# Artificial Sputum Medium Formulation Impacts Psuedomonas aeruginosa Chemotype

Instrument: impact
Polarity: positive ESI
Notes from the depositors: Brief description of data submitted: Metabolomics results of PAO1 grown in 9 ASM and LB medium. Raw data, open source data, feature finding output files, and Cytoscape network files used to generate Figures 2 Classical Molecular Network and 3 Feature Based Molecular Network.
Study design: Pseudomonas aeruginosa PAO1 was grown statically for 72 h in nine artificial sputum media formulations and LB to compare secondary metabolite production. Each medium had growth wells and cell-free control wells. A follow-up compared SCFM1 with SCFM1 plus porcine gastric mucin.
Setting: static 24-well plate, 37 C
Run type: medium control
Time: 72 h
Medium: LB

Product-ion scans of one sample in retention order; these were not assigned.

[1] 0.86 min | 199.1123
Ion m/z	rel_int
70.066	4
74.944	5
81.043	4
83.059	11
85.000	4
95.063	4
98.976	100
110.071	47
111.074	11
116.986	6
118.972	4
122.066	4
126.968	5
132.959	7
133.959	8
136.957	4
140.084	5
140.110	5
142.954	4
143.125	6
161.109	4
170.079	4

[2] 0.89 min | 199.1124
Ion m/z	rel_int
71.071	5
72.044	4
83.060	7
86.098	10
98.976	100
99.983	6
110.071	56
114.963	5
116.953	6
116.986	12
117.052	7
121.038	6
142.059	4
144.960	10
156.982	4
173.129	7
180.066	5

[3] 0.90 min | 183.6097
Ion m/z	rel_int
83.062	16
86.097	12
93.045	16
110.071	100
111.074	6
116.072	6

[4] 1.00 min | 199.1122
Ion m/z	rel_int
69.071	5
70.957	7
93.045	15
95.063	8
98.976	100
99.980	9
100.964	7
110.071	61
111.071	8
112.986	4
116.972	4
116.985	15
120.070	5
126.975	7
132.964	4
134.959	8
139.098	5
140.001	7
144.954	6
158.954	5
158.994	4
170.078	5

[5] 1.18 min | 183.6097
Ion m/z	rel_int
83.061	18
86.096	8
93.045	18
110.071	100
111.073	4
116.069	5
121.011	4

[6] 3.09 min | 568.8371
Ion m/z	rel_int
70.066	15
129.103	12
133.060	6
183.148	4
198.124	5
213.087	16
226.118	28
230.112	100
231.116	10
339.203	14
468.244	17
469.249	5

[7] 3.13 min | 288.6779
Ion m/z	rel_int
70.066	15
86.098	6
110.071	100
111.074	5
116.071	26
138.066	6
178.133	38
223.154	40
224.158	4
251.150	17

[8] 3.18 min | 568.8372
Ion m/z	rel_int
70.066	14
86.097	6
115.086	4
129.102	8
133.061	8
198.122	6
213.086	18
226.117	35
230.112	100
231.115	11
243.135	6
339.203	11
468.245	19
469.248	5

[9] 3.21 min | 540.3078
Ion m/z	rel_int
70.066	20
86.098	21
141.100	12
155.117	23
169.133	8
183.112	11
183.149	27
195.113	8
197.129	10
200.138	70
201.140	10
211.144	31
215.138	100
216.141	24
228.133	12
229.154	61
230.157	9
263.139	8
308.196	18
409.245	9
537.302	9
538.363	10

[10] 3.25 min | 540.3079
Ion m/z	rel_int
70.066	29
86.099	11
141.102	18
155.117	11
169.134	8
183.113	7
183.148	34
200.139	46
201.122	11
211.143	48
212.149	6
215.138	77
216.141	11
228.134	12
229.153	100
230.157	11
263.137	10
308.196	12
310.212	10
360.194	8
537.303	10
538.362	8

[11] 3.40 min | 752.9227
Ion m/z	rel_int
70.066	11
215.138	100
216.141	8
226.118	19
261.124	7
263.138	16
316.187	12
340.161	32
344.181	16
425.251	7
453.245	25
489.236	17
522.267	7
537.302	9
588.301	8
625.368	8
635.355	16
636.340	10
638.354	18
653.363	26
654.365	14
751.365	20

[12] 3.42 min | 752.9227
Ion m/z	rel_int
70.066	9
173.128	7
215.138	100
216.141	11
226.118	22
229.154	6
230.114	8
308.198	8
316.185	13
340.161	32
341.167	7
344.182	7
425.251	6
453.246	28
522.265	7
537.305	8
635.352	9
636.342	6
638.351	17
639.358	6
653.362	26
654.367	8

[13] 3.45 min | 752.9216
Ion m/z	rel_int
70.066	9
173.128	11
215.138	100
216.141	12
226.118	20
229.155	6
230.113	8
308.197	7
316.186	14
340.161	34
409.244	8
425.252	9
453.244	26
537.303	7
540.279	6
620.341	7
635.353	10
636.342	7
638.350	16
639.356	6
653.362	26
654.365	8

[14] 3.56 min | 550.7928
Ion m/z	rel_int
70.066	22
133.061	8
136.076	32
155.081	27
183.149	27
211.143	18
213.086	15
217.133	16
229.154	35
230.113	100
230.157	4
231.116	10
235.144	16
240.170	6
245.127	11
252.134	13
263.139	7
337.223	33
338.226	7
365.219	20
366.222	4
399.202	8

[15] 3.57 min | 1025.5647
Ion m/z	rel_int
245.113	6
342.181	7
373.173	7
455.265	8
472.294	4
583.324	32
584.328	10
653.403	9
682.393	7
781.461	39
782.467	19
783.468	6
827.430	99
828.434	42
829.435	13
1025.565	100

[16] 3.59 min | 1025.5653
Ion m/z	rel_int
245.112	6
342.182	11
373.173	8
455.267	11
472.295	5
583.324	31
584.329	11
653.405	8
654.403	6
682.398	9
781.461	37
782.464	21
783.467	4
827.429	96
828.433	50
829.438	13
1025.566	100

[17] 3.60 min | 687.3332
Ion m/z	rel_int
70.066	9
116.070	5
167.081	8
183.148	8
184.108	4
189.087	10
197.127	5
212.103	20
217.082	20
229.154	100
230.158	13
288.118	7
309.143	5
312.192	4
440.251	15
441.252	5
534.220	15

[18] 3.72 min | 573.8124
Ion m/z	rel_int
70.067	19
72.082	12
116.070	5
120.081	8
167.117	4
171.148	40
199.144	12
217.133	10
245.125	5
344.180	5
425.210	7
425.713	5
426.217	28
426.722	9
427.223	5
474.744	100
475.246	60
475.745	12

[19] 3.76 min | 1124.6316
Ion m/z	rel_int
342.180	8
344.182	11
454.228	4
455.267	10
472.242	9
583.324	30
584.327	13
653.403	8
654.408	3
682.393	4
781.460	49
782.465	23
783.469	7
926.496	83
927.501	41
928.503	13
1124.631	100

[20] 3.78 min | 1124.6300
Ion m/z	rel_int
342.180	8
344.180	8
454.233	4
455.265	11
472.241	10
472.291	5
583.324	28
584.328	10
585.329	3
653.400	8
682.391	5
781.459	46
782.464	24
783.471	5
926.496	84
927.500	42
928.503	12
1124.630	100

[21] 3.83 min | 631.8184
Ion m/z	rel_int
70.066	26
114.091	4
133.060	6
155.081	12
183.148	12
213.086	10
217.133	9
229.155	6
230.113	100
231.117	10
240.173	5
245.128	8
252.134	7
277.153	7
305.150	9
337.223	22
338.227	7
341.151	5
361.178	6
365.219	15
399.204	9
609.340	6

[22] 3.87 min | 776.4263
Ion m/z	rel_int
86.096	7
197.129	14
209.091	8
217.133	7
229.156	12
230.113	17
244.129	12
245.112	100
246.119	14
296.196	9
331.164	12
355.164	11
395.266	9
397.246	7
455.271	12
472.289	8
530.298	6
583.328	26
626.354	10
707.410	13
725.415	24
726.426	7

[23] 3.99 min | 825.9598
Ion m/z	rel_int
199.107	29
217.131	14
227.102	32
229.119	15
229.153	19
230.112	34
245.129	12
296.196	24
326.172	12
331.161	34
342.180	15
344.182	100
345.184	14
395.266	13
455.265	16
583.326	33
584.329	16
608.346	14
626.350	19
627.360	12
707.410	19
725.419	39

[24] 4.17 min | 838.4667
Ion m/z	rel_int
70.066	25
197.128	14
229.153	17
230.116	10
245.113	100
246.117	18
296.197	8
340.162	15
342.182	9
425.254	8
453.247	12
455.266	10
537.306	12
545.796	8
583.324	44
584.329	15
620.340	8
638.353	14
653.368	17
827.430	15
828.428	9
834.470	10

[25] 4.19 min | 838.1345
Ion m/z	rel_int
70.065	4
86.096	5
183.148	6
197.130	5
230.111	6
245.113	100
246.116	9
340.162	5
373.172	5
409.243	5
453.249	15
455.264	7
472.296	4
583.327	24
584.333	8
636.347	5
638.354	10
639.357	5
653.361	15
821.415	6
827.432	6
828.432	4

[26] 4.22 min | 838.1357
Ion m/z	rel_int
70.066	17
120.079	7
169.134	9
197.128	11
226.119	10
244.129	8
245.113	100
246.118	9
296.198	9
340.165	17
356.148	8
453.243	12
455.264	15
486.273	16
583.324	41
584.331	8
636.342	8
638.356	14
653.364	26
682.395	8
821.425	11
827.435	21

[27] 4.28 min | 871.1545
Ion m/z	rel_int
197.128	10
199.108	14
217.136	10
226.120	24
227.103	41
245.127	16
247.128	12
326.173	11
340.160	19
342.182	18
344.182	100
345.185	32
453.243	38
455.267	25
523.293	13
583.324	54
584.328	16
635.351	12
638.359	10
653.362	33
654.368	15
693.393	12

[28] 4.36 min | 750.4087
Ion m/z	rel_int
86.099	34
183.151	18
195.113	13
200.139	23
211.145	15
217.136	18
229.154	21
242.150	21
245.112	100
246.115	19
261.117	13
308.192	18
343.178	23
455.267	22
467.273	14
537.305	23
538.306	12
555.333	15
583.330	32
584.322	13
638.352	34
717.936	13

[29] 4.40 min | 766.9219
Ion m/z	rel_int
70.067	27
169.134	29
197.126	18
199.107	19
209.091	21
217.135	17
227.099	38
229.117	17
245.112	32
310.140	53
344.183	85
345.181	21
381.214	71
409.208	79
410.212	21
455.270	31
456.273	17
480.281	26
508.277	100
509.282	33
583.324	70
584.325	23

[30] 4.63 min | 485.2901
Ion m/z	rel_int
158.080	19
159.117	7
175.147	5
199.149	5
209.131	15
211.149	9
213.164	8
223.147	6
227.143	13
227.182	11
241.200	5
295.244	7
309.258	6
319.242	36
337.252	51
338.256	19
412.285	100
413.287	33
414.289	8
430.297	22
431.304	10
470.291	13

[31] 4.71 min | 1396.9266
Ion m/z	rel_int
412.285	28
413.288	7
430.296	47
431.299	12
448.306	34
449.309	9
466.317	100
467.320	26
468.323	4
931.625	33
932.628	17
933.632	5

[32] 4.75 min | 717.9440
Ion m/z	rel_int
158.082	7
209.129	6
227.144	8
306.200	4
319.241	9
337.252	21
338.258	8
412.286	68
413.287	19
430.298	22
431.300	7
466.314	6
485.288	6
485.788	4
504.263	100
505.266	15
506.271	4

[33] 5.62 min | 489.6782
Ion m/z	rel_int
268.096	35
298.073	6
305.082	12
314.086	18
319.097	37
320.098	6
328.102	28
329.106	6
333.112	100
334.114	8
342.118	70
343.118	8
370.096	5
412.110	6
489.682	14

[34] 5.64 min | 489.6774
Ion m/z	rel_int
268.098	25
269.099	7
298.073	4
305.080	13
314.087	18
319.097	34
328.101	33
333.112	100
334.117	10
342.117	75
343.121	10
370.097	6
412.105	7
489.678	16

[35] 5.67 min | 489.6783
Ion m/z	rel_int
268.096	32
269.101	6
280.064	6
298.075	5
305.080	15
314.086	11
319.096	44
320.099	7
328.101	34
333.112	100
334.116	7
342.117	78
343.119	9
412.105	6
489.678	13

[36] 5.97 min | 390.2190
Ion m/z	rel_int
98.981	6
136.060	10
144.064	6
147.076	9
149.023	18
152.069	6
154.070	6
187.118	9
215.152	6
224.071	6
225.010	6
240.083	6
257.142	6
269.131	12
270.136	10
271.144	16
279.113	8
283.142	9
311.153	7
320.246	6
370.289	9
390.217	100

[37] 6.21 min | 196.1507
Ion m/z	rel_int
81.079	5
95.050	8
95.087	5
97.032	6
99.063	6
100.062	5
107.049	5
121.028	8
128.959	5
132.958	18
136.056	6
138.066	4
152.056	4
154.050	4
167.073	9
168.069	15
169.075	100
170.077	7
172.020	4
179.059	19

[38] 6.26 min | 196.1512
Ion m/z	rel_int
77.040	14
81.069	6
90.067	9
94.030	7
95.051	13
107.052	8
108.055	6
111.988	9
121.040	7
123.051	7
136.046	8
139.073	7
142.955	10
153.045	10
167.070	6
168.068	22
169.074	100
171.055	8
173.991	15
179.062	16
180.064	7

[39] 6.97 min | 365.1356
Ion m/z	rel_int
95.051	10
105.000	10
105.033	7
107.086	6
109.102	5
113.060	7
123.085	5
135.115	6
137.093	5
165.059	5
206.141	5
208.135	5
217.020	5
221.156	5
236.132	6
243.098	10
256.077	5
282.159	5
307.294	5
319.320	5
363.345	5
365.136	100

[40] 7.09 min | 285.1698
Ion m/z	rel_int
75.026	5
104.983	12
106.077	6
118.999	11
119.998	7
121.014	100
122.012	9
122.992	9
123.018	6
123.115	5
130.067	6
137.008	44
142.942	6
146.058	5
153.003	10
162.066	7
172.980	5
175.013	9
175.063	29
186.056	16
202.084	5
210.084	5

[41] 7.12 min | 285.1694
Ion m/z	rel_int
104.984	5
118.998	21
121.014	100
122.016	8
123.011	4
137.008	46
137.057	5
138.000	5
145.077	4
146.061	7
150.100	4
153.001	9
174.054	12
175.017	5
186.054	17
188.071	8
203.089	13
210.081	6
212.072	4
219.083	7
237.099	4

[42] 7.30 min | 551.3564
Ion m/z	rel_int
117.960	2
166.092	2
187.087	2
193.157	2
195.080	2
199.087	3
203.103	1
214.121	2
216.096	1
232.059	3
250.118	2
258.149	2
282.151	1
326.205	1
339.296	1
353.210	2
355.095	1
379.170	2
419.230	1
465.242	2
548.417	1
551.356	100

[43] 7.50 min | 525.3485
Ion m/z	rel_int
89.064	4
97.068	3
104.108	3
125.020	3
128.069	3
133.084	3
157.096	3
177.112	3
184.072	9
189.161	3
204.135	4
211.083	4
222.017	3
251.126	3
253.942	4
266.138	3
339.236	3
389.159	3
389.264	3
449.264	3
451.245	3
525.351	100

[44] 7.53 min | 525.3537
Ion m/z	rel_int
80.947	4
104.074	3
104.107	7
111.084	3
117.071	3
117.089	3
165.060	5
176.006	4
176.035	3
203.073	3
204.185	4
207.101	3
232.060	5
240.093	3
277.144	3
299.155	3
304.220	4
307.198	3
381.254	3
389.249	3
424.800	4
525.352	100

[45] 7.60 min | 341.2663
Ion m/z	rel_int
86.062	5
96.084	6
97.102	5
103.052	3
117.071	4
141.091	4
145.098	3
166.089	3
167.125	4
179.064	3
181.162	4
190.964	4
193.135	3
210.078	4
210.130	3
223.980	5
240.233	7
241.253	6
259.170	3
262.980	3
279.189	3
341.267	100

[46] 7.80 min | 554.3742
Ion m/z	rel_int
107.088	2
146.103	2
161.097	2
162.091	2
241.201	2
274.143	2
274.211	2
285.096	2
288.205	2
322.264	2
361.191	2
363.166	3
364.174	2
376.238	3
390.255	2
419.226	3
434.780	3
469.346	3
493.277	4
504.311	2
505.326	3
554.371	100

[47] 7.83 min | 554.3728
Ion m/z	rel_int
119.087	5
121.030	4
135.009	4
140.067	5
147.078	5
150.097	6
166.089	4
221.923	4
232.062	8
245.100	4
251.047	6
270.017	4
275.124	4
307.108	5
308.149	5
356.747	4
363.175	10
391.270	4
447.344	4
529.372	4
538.099	4
554.374	100

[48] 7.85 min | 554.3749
Ion m/z	rel_int
89.061	7
93.070	4
95.086	5
111.080	4
132.988	4
146.059	5
159.119	5
164.153	4
184.070	4
232.060	9
265.070	5
269.143	5
301.157	5
303.180	4
307.111	7
330.095	4
332.034	7
363.175	6
364.174	6
472.235	4
552.580	5
554.370	100

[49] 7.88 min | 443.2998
Ion m/z	rel_int
126.064	4
140.113	3
144.083	3
156.176	8
163.151	4
165.090	3
175.071	3
181.033	3
204.184	3
205.080	3
232.061	5
259.056	3
272.012	3
277.251	3
283.170	5
292.971	4
294.155	3
306.263	4
322.216	3
340.190	3
443.299	100

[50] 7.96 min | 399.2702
Ion m/z	rel_int
74.934	4
102.949	4
107.090	4
123.080	4
151.149	5
157.015	5
164.922	5
181.024	5
183.964	5
185.135	5
229.017	5
232.066	4
245.136	5
264.269	12
265.186	4
280.261	4
280.319	4
283.259	7
319.194	12
338.208	4
397.234	7
399.271	100

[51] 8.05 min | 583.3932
Ion m/z	rel_int
104.070	2
121.061	2
136.065	2
149.096	2
155.072	2
164.024	2
199.136	2
211.135	2
232.055	2
248.138	2
313.287	2
321.164	2
323.177	4
325.216	2
327.182	3
442.798	2
447.292	4
449.161	2
526.900	5
543.909	2
580.882	2
583.395	100

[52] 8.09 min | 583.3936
Ion m/z	rel_int
117.089	2
159.870	2
165.053	2
185.071	2
198.096	2
247.154	2
270.185	2
311.114	2
313.203	2
323.176	6
331.928	2
389.246	3
447.291	3
505.337	3
525.900	3
526.899	2
532.621	2
541.908	2
549.096	2
563.914	2
581.320	2
583.393	100

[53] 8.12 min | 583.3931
Ion m/z	rel_int
103.057	3
111.080	3
123.044	3
123.082	3
148.060	5
150.057	4
162.047	3
165.126	3
181.048	3
218.088	3
232.060	3
233.065	4
261.189	3
311.139	3
323.174	6
349.195	3
424.258	3
498.730	3
503.322	3
525.898	4
526.897	6
583.394	100

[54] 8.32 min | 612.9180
Ion m/z	rel_int
117.094	3
181.085	4
184.070	3
210.075	3
211.059	3
211.112	3
229.119	3
246.101	3
283.116	3
283.178	3
283.259	4
311.122	3
311.142	3
312.287	4
353.261	3
356.151	3
492.575	3
509.009	3
530.888	4
534.285	3
552.376	4
612.915	100

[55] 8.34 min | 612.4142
Ion m/z	rel_int
93.075	3
149.133	2
157.123	2
166.054	2
183.100	3
269.102	2
313.148	2
328.960	2
334.203	2
353.272	2
380.255	2
390.257	3
395.178	2
440.252	2
447.290	2
448.296	3
478.385	2
505.332	4
546.906	2
552.380	2
563.389	2
612.412	100

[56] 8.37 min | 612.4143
Ion m/z	rel_int
85.105	3
161.129	2
171.084	2
175.133	1
179.030	2
183.210	1
193.084	1
225.090	2
233.169	2
246.034	2
313.276	1
331.208	2
336.257	3
385.187	2
407.170	2
425.396	2
484.305	2
505.340	4
506.333	2
552.373	2
590.506	2
612.412	100

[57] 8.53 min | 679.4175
Ion m/z	rel_int
95.086	1
101.061	1
111.043	1
115.088	1
184.074	1
223.089	1
336.120	1
401.236	1
422.264	1
577.752	1
677.408	1
677.446	1
679.418	100

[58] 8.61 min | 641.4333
Ion m/z	rel_int
95.083	1
114.065	2
125.059	3
133.099	1
197.069	2
214.189	2
219.141	2
233.186	2
242.156	2
255.233	2
260.161	2
279.155	2
285.301	2
311.298	2
326.273	2
371.236	2
389.247	4
405.951	2
431.177	1
447.297	3
622.423	2
641.433	100

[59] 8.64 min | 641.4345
Ion m/z	rel_int
83.087	2
117.089	2
123.079	2
129.072	3
133.098	3
183.065	2
184.072	2
211.036	2
215.147	3
229.202	2
255.163	2
260.159	1
264.128	1
283.271	2
340.153	2
371.241	1
389.252	2
505.337	3
531.332	2
541.354	2
621.412	2
641.436	100

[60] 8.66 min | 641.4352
Ion m/z	rel_int
81.035	2
117.089	2
135.117	2
139.075	2
175.133	3
184.072	6
187.075	2
233.104	2
239.067	2
264.274	2
282.138	2
293.135	2
303.171	2
311.299	2
331.208	3
339.210	2
505.333	3
579.513	2
622.421	2
639.359	2
639.470	2
641.436	100
